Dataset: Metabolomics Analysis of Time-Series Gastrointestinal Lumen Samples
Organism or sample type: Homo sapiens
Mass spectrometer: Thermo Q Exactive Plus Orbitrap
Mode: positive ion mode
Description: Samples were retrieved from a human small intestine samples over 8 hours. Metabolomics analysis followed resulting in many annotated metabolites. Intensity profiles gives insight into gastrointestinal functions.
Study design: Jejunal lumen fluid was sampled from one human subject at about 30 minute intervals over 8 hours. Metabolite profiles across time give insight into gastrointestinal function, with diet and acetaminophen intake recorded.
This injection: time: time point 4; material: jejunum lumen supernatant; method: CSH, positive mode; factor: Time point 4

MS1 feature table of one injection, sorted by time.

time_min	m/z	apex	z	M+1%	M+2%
11.47	122.0969	1.4e5	-	-	-
11.47	1435.2974	1.3e5	-	-	-
11.47	1427.3315	1.3e5	1	103	-
11.47	792.7617	1.1e5	-	-	-
11.48	341.3179	1.5e5	-	-	-
11.48	213.2327	1.2e5	-	-	-
11.49	178.1345	1.5e5	-	-	-
11.50	1432.2887	6.2e5	-	-	-
11.50	743.6131	4.2e5	1	57	-
11.50	1434.2938	3.7e5	-	-	-
11.50	750.7158	2.9e5	-	-	-
11.50	729.6458	2.4e5	-	-	-
11.50	1117.9177	1.8e5	-	-	-
11.50	940.7217	1.1e5	-	-	-
11.50	666.8380	1.3e5	-	-	-
11.52	420.8864	5.9e5	-	-	-
11.52	214.0677	1.6e5	-	-	-
11.52	158.0198	1.2e5	-	-	-
11.52	218.1524	1.1e5	-	-	-
11.54	218.9206	2.5e5	-	-	-
11.54	381.2992	1.2e5	-	-	-
11.54	256.0472	1.1e5	-	-	-
11.55	180.1026	1.6e5	-	-	-
11.55	546.8332	1.5e5	-	-	-
11.56	213.1919	1.2e5	-	-	-
11.56	214.1128	1.8e5	-	-	-
11.56	462.8749	1.1e5	-	-	-
11.57	215.1058	1.2e5	-	-	-
11.58	692.8371	2.5e5	-	-	-
11.59	214.0679	1.8e5	-	-	-
11.59	159.0272	1.7e5	-	-	-
11.59	214.1164	1.2e5	-	-	-
11.59	237.0767	2.0e5	-	-	-
11.59	760.8259	1.2e5	-	-	-
11.59	140.9977	1.1e5	-	-	-
11.60	776.8135	1.1e5	-	-	-
11.61	430.2451	3.2e5	-	-	-
11.61	804.5493	1.8e5	-	-	-
11.61	744.8541	1.9e5	-	-	-
11.61	532.8597	1.1e5	-	-	-
11.61	141.1392	1.1e5	-	-	-
11.62	214.0348	7.5e5	-	-	-
11.62	608.8791	5.8e5	-	-	-
11.62	294.9400	4.4e5	-	-	-
11.62	304.2622	1.9e5	-	-	-
11.62	214.0618	1.2e5	-	-	-
11.63	540.8914	6.7e5	-	-	-
11.63	225.2100	5.3e5	-	-	-
11.63	318.2416	5.0e5	1	20	-
11.63	334.2365	2.3e5	-	-	-
11.63	734.8265	1.6e5	-	-	-
11.63	480.8425	1.3e5	-	-	-
11.63	885.7914	1.2e5	1	42	-
11.64	239.2255	3.6e5	-	-	-
11.64	227.2073	1.7e5	-	-	-
11.64	241.2231	1.4e5	-	-	-
11.64	359.3283	1.1e5	-	-	-
11.64	803.5465	3.7e5	-	-	-
11.64	449.3390	3.3e5	-	-	-
11.64	173.0791	2.3e5	-	-	-
11.64	410.8577	1.8e5	-	-	-
11.64	220.1685	1.3e5	-	-	-
11.64	854.8298	1.2e5	-	-	-
11.65	336.2520	4.6e5	-	-	-
11.65	218.0853	2.2e5	-	-	-
11.65	702.8660	1.7e5	-	-	-
11.65	626.3509	1.5e5	-	-	-
11.65	614.8209	1.1e5	-	-	-
11.65	360.3253	1.0e5	-	-	-
11.67	498.9028	3.5e5	-	-	-
11.67	214.0644	1.9e5	-	-	-
11.67	321.2607	1.7e5	-	-	-
11.67	588.8211	1.2e5	-	-	-
11.67	292.2270	1.1e5	-	-	-
11.68	252.0467	2.1e5	-	-	-
11.68	352.2473	1.6e5	-	-	-
11.68	160.0316	1.3e5	-	-	-
11.68	310.2389	1.0e5	-	-	-
11.69	196.1594	1.6e5	-	-	-
11.69	243.9426	1.4e5	-	-	-
11.70	186.2224	1.9e5	-	-	-
11.70	213.2285	1.8e5	-	-	-
11.71	178.1345	1.6e5	-	-	-
11.71	158.0198	1.1e5	-	-	-
11.72	488.8742	4.5e5	-	-	-
11.72	214.1167	1.7e5	-	-	-
11.73	451.3625	1.1e5	-	-	-
11.74	216.9235	6.8e5	-	-	-
11.74	158.9646	4.5e5	-	-	-
11.74	1119.9327	1.8e5	1	73	59
11.74	548.4693	1.5e5	-	-	-
11.74	160.0150	1.2e5	-	-	-
11.74	481.4000	1.0e5	-	-	-
11.74	214.1461	7.9e5	-	-	-
11.74	214.0361	5.5e5	-	-	-
11.74	530.8625	2.5e5	-	-	-
11.74	196.1810	1.6e5	-	-	-
11.75	942.7365	1.5e5	-	-	-
11.75	506.4217	1.4e5	-	-	-
11.75	215.1058	1.3e5	-	-	-
11.75	682.8085	1.3e5	-	-	-
11.75	466.3812	1.2e5	-	-	-
11.76	450.3592	2.8e5	-	-	-
11.76	196.2207	1.2e5	-	-	-
11.77	352.8989	4.8e5	-	-	-
11.77	220.0517	1.4e5	-	-	-
11.77	478.8454	1.9e5	-	-	-
11.77	490.8713	1.8e5	-	-	-
11.77	198.9574	1.4e5	-	-	-
11.77	227.9560	1.2e5	-	-	-
11.78	180.1026	1.6e5	-	-	-
11.78	342.8699	1.2e5	-	-	-
11.78	263.2380	1.1e5	-	-	-
11.79	448.3520	2.3e5	-	-	-
11.79	399.3958	1.7e5	-	-	-
11.79	384.3679	1.2e5	-	-	-
11.80	401.3751	1.9e5	-	-	-
11.81	746.6324	2.5e5	-	-	-
11.81	210.0590	1.8e5	-	-	-
11.81	1417.3475	1.7e5	-	-	-
11.82	287.2745	7.4e5	-	-	-
11.82	233.2273	7.0e5	-	-	-
11.82	285.2585	5.3e5	-	-	-
11.82	313.2901	4.6e5	-	-	-
11.82	370.4828	3.3e5	-	-	-
11.82	725.0491	3.2e5	-	-	-
11.82	271.2431	2.9e5	-	-	-
11.82	1440.3334	1.8e5	-	-	-
11.83	707.6727	8.0e5	1	59	-
11.83	189.1642	6.9e5	-	-	-
11.83	133.1016	6.2e5	-	-	-
11.83	751.7111	5.6e5	-	-	-
11.83	215.1802	5.5e5	-	-	-
11.83	217.1957	4.5e5	-	-	-
11.83	478.3710	1.6e5	-	-	-
11.83	357.8465	1.3e5	-	-	-
11.83	301.2901	1.1e5	-	-	-
11.83	181.4221	8.0e5	-	-	-
11.83	279.1600	7.8e5	-	-	-
11.83	259.2429	6.9e5	-	-	-
11.83	229.1960	6.9e5	-	-	-
11.83	447.3484	6.6e5	-	-	-
11.83	159.2603	5.9e5	-	-	-
11.83	247.2430	5.9e5	-	-	-
11.83	205.1958	5.8e5	-	-	-
11.83	236.1684	5.8e5	-	-	-
11.83	386.3795	5.1e5	-	-	-
11.83	181.4272	5.0e5	-	-	-
11.83	273.2587	4.8e5	-	-	-
11.83	201.1644	4.4e5	-	-	-
11.83	725.7779	4.3e5	-	-	-
11.83	131.0859	4.1e5	-	-	-
11.83	159.1173	4.0e5	-	-	-
11.83	245.2274	3.9e5	-	-	-
11.83	358.0848	3.8e5	-	-	-
11.83	145.1016	3.5e5	-	-	-
11.83	159.1531	3.3e5	-	-	-
11.83	724.3386	3.2e5	-	-	-
11.83	159.0415	3.0e5	-	-	-
11.83	173.1332	2.8e5	-	-	-
11.83	357.8346	2.7e5	2	45	-
11.83	299.2743	2.6e5	-	-	-
11.83	129.0702	2.4e5	-	-	-
11.83	216.0799	1.6e5	-	-	-
11.83	367.3373	1.4e5	-	-	-
11.83	278.2490	1.4e5	-	-	-
11.83	241.1960	1.3e5	-	-	-
11.83	261.2587	1.3e5	-	-	-
11.83	388.3433	1.2e5	-	-	-
11.83	187.1488	1.1e5	-	-	-
11.83	159.6997	1.1e5	-	-	-
11.83	165.1643	1.1e5	-	-	-
11.84	780.7616	6.6e5	1	51	-
11.84	737.6984	3.4e5	1	31	-
11.84	294.2439	3.3e5	-	-	-
11.84	750.7137	3.0e5	-	-	-
11.85	371.3168	4.3e5	-	-	-
11.85	167.0346	2.7e5	-	-	-
11.85	128.0624	2.6e5	-	-	-
11.85	394.2945	2.0e5	-	-	-
11.85	121.1015	1.1e5	-	-	-
11.86	745.6285	4.2e5	-	-	-
11.86	304.1838	2.9e5	-	-	-
11.86	163.1486	2.3e5	-	-	-
11.86	232.1149	1.4e5	-	-	-
11.87	214.1061	5.9e5	-	-	-
11.88	142.0043	4.4e5	-	-	-
11.88	350.2552	1.7e5	-	-	-
11.88	384.3689	1.6e5	-	-	-
11.88	197.1681	1.3e5	-	-	-
11.89	676.8664	1.7e5	-	-	-
11.90	125.1078	6.9e5	-	-	-
11.92	429.2416	5.0e5	-	-	-
11.92	530.8625	2.2e5	-	-	-
11.92	738.7145	1.7e5	-	-	-
11.92	692.8370	1.5e5	-	-	-
11.92	215.1058	1.5e5	-	-	-
11.92	196.1810	1.5e5	-	-	-
11.92	458.4219	1.4e5	-	-	-
11.92	194.1181	1.4e5	-	-	-
11.92	469.3305	1.3e5	-	-	-
11.92	314.2700	1.2e5	-	-	-
11.92	288.9232	2.2e5	-	-	-
11.92	1119.9348	1.4e5	-	-	-
11.93	214.0645	1.7e5	-	-	-
11.93	743.6697	1.5e5	-	-	-
11.93	356.9104	1.3e5	-	-	-
11.94	318.2416	2.5e5	-	-	-
11.94	195.1234	1.9e5	-	-	-
11.94	252.2331	1.4e5	-	-	-
11.95	320.2573	4.8e5	-	-	-
11.95	214.1095	3.7e5	-	-	-
11.95	196.1598	1.6e5	-	-	-
11.95	600.8477	1.2e5	-	-	-
11.95	450.3429	1.2e5	-	-	-
11.95	462.8748	1.1e5	-	-	-
11.95	336.2521	2.9e5	-	-	-
11.95	225.1969	2.6e5	-	-	-
11.95	732.6732	1.5e5	-	-	-
11.95	744.8536	1.4e5	-	-	-
11.95	803.5452	1.4e5	-	-	-
11.95	451.3625	1.3e5	-	-	-
11.95	196.2215	1.2e5	-	-	-
11.95	750.7960	1.1e5	-	-	-
11.95	227.9561	1.1e5	-	-	-
11.96	566.8905	1.3e5	-	-	-
11.97	214.0675	2.2e5	-	-	-
11.97	200.1928	1.5e5	-	-	-
11.97	422.3279	1.9e5	-	-	-
11.97	252.0468	1.4e5	-	-	-
11.98	142.0043	5.5e5	-	-	-
11.98	160.0316	1.2e5	-	-	-
11.98	734.8266	1.1e5	-	-	-
11.99	366.3744	2.2e5	-	-	-
11.99	213.2281	2.0e5	-	-	-
11.99	214.9582	1.9e5	-	-	-
11.99	220.0518	1.8e5	-	-	-
11.99	158.0352	1.5e5	-	-	-
11.99	180.1602	1.3e5	-	-	-
11.99	196.1193	1.2e5	-	-	-
12.00	214.1510	5.0e5	-	-	-
12.00	556.8620	2.2e5	-	-	-
12.00	438.3499	2.1e5	-	-	-
12.00	481.2554	1.7e5	-	-	-
12.00	304.2623	1.7e5	-	-	-
12.00	198.9575	1.2e5	-	-	-
12.00	140.9977	1.2e5	-	-	-
12.00	430.2450	1.1e5	-	-	-
12.00	199.1816	1.1e5	-	-	-
12.00	258.1508	1.5e5	-	-	-
12.00	624.8497	1.1e5	-	-	-
12.01	214.0713	3.9e5	-	-	-
12.01	155.1548	1.5e5	-	-	-
12.01	682.8085	1.3e5	-	-	-
12.01	138.0918	1.1e5	-	-	-
12.04	757.6851	1.5e5	-	-	-
12.04	302.1416	1.1e5	-	-	-
12.04	752.7306	1.3e5	-	-	-
12.04	187.1269	1.1e5	-	-	-
12.05	343.3332	2.0e5	-	-	-
12.05	753.7342	1.1e5	-	-	-
12.06	450.3591	4.1e5	-	-	-
12.06	214.0679	3.2e5	-	-	-
12.06	214.1166	2.3e5	-	-	-
12.06	370.3561	1.9e5	-	-	-
12.06	764.5770	1.1e5	-	-	-
12.06	457.4381	1.1e5	-	-	-
12.07	334.2365	1.4e5	-	-	-
12.08	312.2546	2.0e5	-	-	-
12.08	130.1538	1.2e5	-	-	-
12.08	362.0187	1.1e5	-	-	-
12.09	142.0043	4.1e5	-	-	-
12.09	760.8279	1.9e5	-	-	-
12.09	341.3176	1.3e5	-	-	-
12.09	490.8712	1.3e5	-	-	-
12.09	666.8382	1.1e5	-	-	-
12.10	158.0635	1.1e5	-	-	-
12.11	125.1078	7.4e5	-	-	-
12.11	238.0684	1.1e5	-	-	-
12.12	214.0563	1.3e5	-	-	-
12.13	196.2201	1.1e5	-	-	-
12.13	281.2600	1.1e5	-	-	-
12.13	259.1483	3.5e5	-	-	-
12.15	188.0545	5.7e5	-	-	-
12.15	534.4536	3.4e5	-	-	-
12.15	170.1181	1.7e5	-	-	-
12.15	209.0818	1.3e5	-	-	-
12.15	280.1636	1.3e5	-	-	-
12.15	228.1970	1.3e5	-	-	-
12.15	227.9561	1.2e5	-	-	-
12.15	538.8014	1.2e5	-	-	-
12.15	383.3327	1.1e5	-	-	-
12.15	472.4379	1.6e5	-	-	-
12.16	158.0199	1.5e5	-	-	-
12.17	214.1496	8.0e5	-	-	-
12.18	402.8260	1.1e5	-	-	-
12.19	214.1168	1.6e5	-	-	-
12.19	400.8286	1.5e5	-	-	-
12.19	302.1990	1.3e5	-	-	-
12.20	241.1744	5.7e5	1	20	-
12.20	284.2961	1.3e5	-	-	-
12.20	451.3630	1.2e5	-	-	-
12.21	281.2681	3.2e5	-	-	-
12.21	237.0767	2.3e5	-	-	-
12.21	130.1323	1.3e5	-	-	-
12.21	130.1537	1.3e5	-	-	-
12.21	304.0603	1.2e5	-	-	-
12.22	214.0747	6.8e5	-	-	-
12.22	214.0654	1.7e5	-	-	-
12.22	121.0288	1.5e5	-	-	-
12.22	130.1873	1.1e5	-	-	-
12.22	356.3170	1.0e5	-	-	-
12.22	140.9979	1.3e5	-	-	-
12.22	520.4377	1.2e5	-	-	-
12.24	214.1095	4.1e5	-	-	-
12.24	294.2440	3.5e5	-	-	-
12.24	297.2630	3.4e5	-	-	-
12.24	130.1619	2.4e5	-	-	-
12.24	391.3157	1.8e5	-	-	-
12.24	495.4157	1.6e5	-	-	-
12.24	285.2911	1.6e5	-	-	-
12.24	478.4310	1.5e5	-	-	-
12.24	206.8946	1.4e5	-	-	-
12.24	140.1268	1.2e5	-	-	-
12.24	352.2474	1.2e5	-	-	-
12.24	149.0211	1.1e5	-	-	-
12.24	391.3087	1.1e5	-	-	-
12.24	159.0271	2.1e5	-	-	-
12.24	138.1282	1.7e5	-	-	-
12.24	399.3598	1.7e5	-	-	-
12.24	468.8165	1.3e5	-	-	-
12.24	161.0074	1.3e5	-	-	-
12.25	214.0308	7.6e5	-	-	-
12.25	283.2837	3.8e5	-	-	-
12.25	241.2229	2.4e5	-	-	-
12.25	342.8699	2.3e5	-	-	-
12.25	142.1594	2.0e5	-	-	-
12.25	400.3992	1.3e5	-	-	-
12.25	425.4479	1.1e5	-	-	-
12.26	130.1648	1.5e5	-	-	-
12.26	156.1389	1.3e5	-	-	-
12.27	214.1163	1.7e5	-	-	-
12.27	506.4222	1.7e5	-	-	-
12.27	240.2290	1.4e5	-	-	-
12.27	536.8040	1.2e5	-	-	-
12.27	172.2066	4.3e5	-	-	-
12.27	214.1131	1.7e5	-	-	-
12.27	208.8921	1.2e5	-	-	-
12.27	217.1058	1.1e5	-	-	-
12.27	217.0987	1.0e5	-	-	-
12.28	466.3814	1.8e5	-	-	-
12.28	359.3282	1.3e5	-	-	-
12.29	297.2913	3.6e5	-	-	-
12.29	291.2441	2.9e5	-	-	-
12.29	548.4693	2.7e5	-	-	-
12.29	413.3752	1.7e5	-	-	-
12.29	243.9426	1.7e5	-	-	-
12.29	257.1691	1.4e5	-	-	-
12.30	212.0752	4.5e5	-	-	-
12.30	122.0969	1.5e5	-	-	-
12.31	283.2755	4.9e5	-	-	-
12.31	199.1835	1.1e5	-	-	-
12.31	196.1819	1.6e5	-	-	-
12.31	214.1201	1.6e5	-	-	-
12.32	152.1440	1.3e5	-	-	-
12.32	188.1287	1.1e5	-	-	-
12.32	166.1596	1.1e5	-	-	-
12.33	383.3646	7.8e5	-	-	-
12.33	385.3805	6.5e5	-	-	-
12.33	218.9206	3.9e5	-	-	-
12.33	399.3961	3.9e5	-	-	-
12.33	298.2751	3.3e5	-	-	-
12.33	401.3752	2.8e5	-	-	-
12.33	394.2945	1.7e5	-	-	-
12.33	158.0198	1.5e5	-	-	-
12.33	214.0632	1.5e5	-	-	-
12.33	535.4569	1.3e5	-	-	-
12.33	279.2333	1.3e5	-	-	-
12.34	465.3786	7.4e5	-	-	-
12.34	227.2073	3.9e5	-	-	-
12.34	391.2561	2.2e5	-	-	-
12.34	448.3519	2.0e5	-	-	-
12.34	254.2489	2.0e5	-	-	-
12.34	481.4003	1.8e5	-	-	-
12.34	123.0992	1.7e5	-	-	-
12.34	268.2280	1.6e5	-	-	-
12.34	487.3948	1.4e5	-	-	-
12.34	263.2382	1.3e5	-	-	-
12.34	345.8991	1.3e5	-	-	-
12.34	388.3437	1.2e5	-	-	-
12.34	604.7912	1.2e5	-	-	-
12.34	381.2998	1.3e5	-	-	-
12.34	282.2228	1.2e5	-	-	-
12.35	301.1955	6.8e5	-	-	-
12.35	367.3371	3.0e5	-	-	-
12.35	398.3838	1.9e5	-	-	-
12.35	217.0983	1.2e5	-	-	-
12.36	130.1538	1.5e5	-	-	-
12.37	144.1752	3.6e5	-	-	-
12.37	338.2853	1.2e5	-	-	-
